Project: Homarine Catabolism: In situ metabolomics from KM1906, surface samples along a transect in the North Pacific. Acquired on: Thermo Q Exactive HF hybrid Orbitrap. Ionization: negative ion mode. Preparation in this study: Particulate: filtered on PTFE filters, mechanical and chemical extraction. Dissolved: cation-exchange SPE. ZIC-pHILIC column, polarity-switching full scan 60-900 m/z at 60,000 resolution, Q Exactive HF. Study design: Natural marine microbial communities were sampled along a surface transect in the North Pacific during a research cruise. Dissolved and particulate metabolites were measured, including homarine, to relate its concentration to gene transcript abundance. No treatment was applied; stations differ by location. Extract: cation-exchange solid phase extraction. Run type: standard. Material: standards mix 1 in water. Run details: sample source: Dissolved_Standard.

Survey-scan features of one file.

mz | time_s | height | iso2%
81.045 | 1281 | 3.9e5 | -
65.997 | 1281 | 3.9e5 | -
107.043 | 1281 | 2.8e5 | -
127.075 | 1281 | 1.6e5 | -
67.029 | 1281 | 1.5e5 | -
98.035 | 1281 | 1.3e5 | -
132.019 | 1281 | 8.9e4 | -
200.094 | 1281 | 8.6e4 | -
72.008 | 1281 | 8.5e4 | -
158.046 | 1281 | 8.2e4 | -
156.056 | 1281 | 7.9e4 | -
244.084 | 1281 | 7.3e4 | -
165.040 | 1281 | 7.1e4 | -
158.035 | 1281 | 5.9e4 | -
341.109 | 1282 | 1.0e5 | -
132.029 | 1282 | 7.0e4 | -
209.975 | 1282 | 7.0e4 | -
328.925 | 1283 | 2.2e5 | -
155.946 | 1283 | 1.7e5 | -
144.110 | 1283 | 1.1e5 | -
151.050 | 1283 | 8.7e4 | -
210.078 | 1283 | 7.3e4 | -
163.024 | 1283 | 7.1e4 | -
312.856 | 1283 | 6.2e4 | -
245.139 | 1283 | 5.5e4 | -
94.004 | 1284 | 1.4e5 | -
179.057 | 1284 | 1.3e5 | -
135.030 | 1284 | 1.3e5 | -
110.024 | 1284 | 9.3e4 | -
162.030 | 1284 | 9.1e4 | -
133.059 | 1284 | 9.0e4 | -
203.056 | 1284 | 7.6e4 | -
113.060 | 1284 | 7.6e4 | -
294.904 | 1284 | 7.0e4 | -
168.041 | 1284 | 6.0e4 | -
212.016 | 1285 | 8.6e4 | -
320.896 | 1285 | 8.5e4 | -
169.123 | 1285 | 7.5e4 | -
241.145 | 1285 | 5.9e4 | -
335.902 | 1285 | 5.8e4 | -
